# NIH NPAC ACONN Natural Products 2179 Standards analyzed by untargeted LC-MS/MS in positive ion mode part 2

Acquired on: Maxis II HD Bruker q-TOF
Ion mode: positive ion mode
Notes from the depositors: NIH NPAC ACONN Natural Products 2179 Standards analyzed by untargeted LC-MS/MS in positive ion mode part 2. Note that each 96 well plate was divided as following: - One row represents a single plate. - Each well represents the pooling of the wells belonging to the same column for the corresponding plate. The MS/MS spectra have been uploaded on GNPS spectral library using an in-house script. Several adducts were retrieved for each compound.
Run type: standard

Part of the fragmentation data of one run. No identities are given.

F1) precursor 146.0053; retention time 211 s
{"data": [[70.9567,8],[71.9272,10],[74.9504,5],[85.9992,22],[86.9918,15],[87.0480,5],[87.9246,8],[88.9652,8],[95.0082,100],[97.0047,15],[104.0158,11],[104.9245,13],[105.0152,11],[106.9799,9],[107.0000,10],[108.9582,9],[116.0070,16],[116.9072,10],[118.9238,6],[119.9366,6],[121.9233,6],[123.9923,10],[124.9899,10],[131.0419,8],[134.9212,48],[135.9240,3],[136.9178,7],[137.9253,7]]}

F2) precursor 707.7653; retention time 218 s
{"data": [[189.0392,3],[190.0508,47],[191.0516,5],[192.0593,3],[208.0603,80],[209.0635,7],[229.0343,4],[236.0405,37],[236.2228,4],[238.0377,9],[245.0444,100],[246.0082,4],[246.0476,8],[247.0423,3],[256.0478,6],[264.0177,12],[268.0182,6],[282.0274,37],[283.0288,5],[286.0224,10],[300.0396,63],[301.0428,7],[318.0537,13],[331.0257,3],[331.0629,44],[333.2028,3],[365.0936,8],[399.1286,5],[432.6582,7],[433.1628,7],[453.0651,4],[459.0866,3],[471.0786,11],[472.0778,4],[475.0984,5],[489.0856,18]]}

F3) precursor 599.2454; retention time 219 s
{"data": [[158.0602,34],[158.0981,11],[170.0961,19],[182.0954,13],[185.0709,22],[186.0925,55],[195.0580,10],[198.0912,21],[198.1258,17],[200.1058,17],[208.1091,15],[213.0654,27],[216.1005,13],[222.0921,11],[223.1227,21],[236.0830,10],[239.1173,13],[251.1157,18],[252.0781,10],[264.0758,36],[265.0875,12],[267.1144,11],[308.1373,20],[320.1436,14],[350.1126,15],[365.1379,12],[366.1441,41],[419.1889,10],[437.1971,27],[465.1940,26],[503.2457,56],[504.2514,12],[521.2581,100],[522.2589,27],[563.2317,13],[581.2446,20]]}

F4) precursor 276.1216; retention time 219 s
{"data": [[88.9679,9],[89.9401,7],[91.0526,7],[95.0017,9],[95.0504,10],[108.9577,11],[116.0502,9],[117.0363,7],[119.0358,5],[130.0258,6],[134.0679,7],[134.9818,8],[147.0319,20],[150.9505,7],[151.0170,7],[151.9865,9],[153.0581,5],[153.9702,6],[162.0261,5],[164.9320,6],[164.9930,9],[165.9965,6],[173.0106,17],[182.9815,10],[188.9971,5],[190.0509,100],[191.0512,12],[192.0641,12],[216.0266,11],[219.0136,5],[248.9842,6],[256.0483,7],[266.9941,8],[267.0179,12],[267.9980,8],[269.9878,20]]}

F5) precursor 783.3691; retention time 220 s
{"data": [[130.0644,3],[158.0599,5],[158.0957,3],[182.0962,5],[185.0700,13],[195.0546,4],[196.1107,4],[198.1274,16],[200.1066,10],[208.1098,6],[213.0646,17],[214.1208,4],[223.1223,7],[225.1386,5],[226.1240,5],[236.0846,3],[238.0974,6],[251.1173,5],[252.0771,5],[264.0758,22],[265.0793,4],[306.1234,3],[308.1395,16],[320.1390,14],[360.1351,5],[435.1826,4],[437.1984,17],[438.2011,4],[447.1807,7],[465.1941,19],[466.1960,4],[503.2447,38],[504.2494,14],[521.2573,100],[522.2611,26],[523.2640,4]]}

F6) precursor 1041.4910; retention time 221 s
{"data": [[182.0974,4],[183.1021,3],[185.0710,7],[195.0543,3],[196.1099,3],[198.1276,16],[199.1324,3],[200.1065,5],[202.1188,4],[208.1120,6],[213.0658,12],[214.1224,5],[223.1231,7],[225.1366,4],[226.1212,4],[238.0970,4],[251.1193,5],[252.0769,6],[264.0774,20],[265.0775,4],[306.1253,4],[308.1400,15],[320.1392,13],[321.1431,3],[360.1326,6],[435.1857,3],[437.1992,19],[438.2021,5],[447.1841,5],[465.1943,15],[466.1947,4],[503.2464,36],[504.2501,10],[521.2561,100],[522.2613,27],[523.2598,4]]}

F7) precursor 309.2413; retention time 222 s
{"data": [[74.9308,76],[76.9270,37],[79.0534,39],[81.0697,44],[91.0539,97],[92.0567,12],[93.0693,47],[95.0491,15],[105.0446,50],[105.0681,42],[107.0872,13],[117.0681,13],[119.0844,47],[121.0996,16],[129.0670,14],[131.0595,12],[131.0856,26],[133.1004,41],[141.0967,11],[147.1150,32],[149.1334,13],[152.9426,92],[157.1001,12],[157.1391,10],[161.1324,10],[170.9569,64],[172.1217,9],[173.9423,16],[175.1157,25],[175.1445,13],[188.9641,100],[190.0498,10],[230.9558,17],[241.1985,10],[248.9743,28],[259.2027,18]]}

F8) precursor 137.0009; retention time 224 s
{"data": [[76.9966,6],[77.9866,36],[79.0218,2],[80.0119,7],[85.9885,6],[86.0054,20],[86.9917,45],[87.0585,5],[87.9276,5],[87.9969,22],[92.9882,13],[95.0091,100],[95.0591,4],[95.0897,3],[95.9680,8],[95.9981,90],[96.0250,4],[96.1278,2],[96.9994,21],[104.0135,45],[105.0436,2],[107.9886,6],[109.1301,6],[116.0054,16],[117.9987,6],[120.0039,5],[120.9279,4],[120.9621,4],[120.9804,6],[125.0107,12],[127.8814,2]]}

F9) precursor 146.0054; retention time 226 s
{"data": [[72.9338,10],[73.9374,16],[86.0030,34],[86.9921,59],[88.9129,27],[90.9525,54],[91.9477,9],[95.0114,31],[95.9986,100],[101.9218,10],[104.0137,30],[108.9559,16],[114.9144,17],[116.9017,15],[118.9058,22],[118.9480,11],[120.0039,20],[125.0153,38],[134.9230,19],[138.9127,14]]}

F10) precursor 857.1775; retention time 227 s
{"data": [[239.0099,8],[240.0147,2],[241.0066,7],[257.0207,7],[259.0179,5],[260.9923,100],[261.9957,7],[262.9901,16],[266.9912,3],[267.9900,3],[358.0827,3],[360.0822,4],[420.1047,5],[421.1220,4],[440.0888,66],[441.0904,12],[442.0865,11],[443.1095,2]]}

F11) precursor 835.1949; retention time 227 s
{"data": [[193.0038,2],[220.9992,6],[239.0099,100],[240.0142,9],[241.0075,16],[257.0212,57],[258.0217,6],[259.0176,10],[341.0584,8],[358.0844,30],[359.0859,6],[360.0805,7],[386.0790,7],[418.1055,49],[419.1104,10],[420.1022,11]]}

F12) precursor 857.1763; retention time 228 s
{"data": [[95.1229,3],[107.0918,4],[125.0740,3],[222.0783,2],[226.0343,3],[239.0075,9],[239.1285,3],[241.0056,4],[257.0172,4],[258.0215,3],[260.9929,100],[261.9976,19],[262.9928,20],[263.9947,2],[293.0703,2],[313.1651,2],[360.0689,3],[418.1060,3],[420.1054,6],[423.1157,2],[437.1845,2],[438.2091,5],[440.0888,55],[441.1042,2],[442.0892,9],[517.2779,2],[588.2819,3],[611.2659,2],[650.2525,2],[780.2444,2]]}
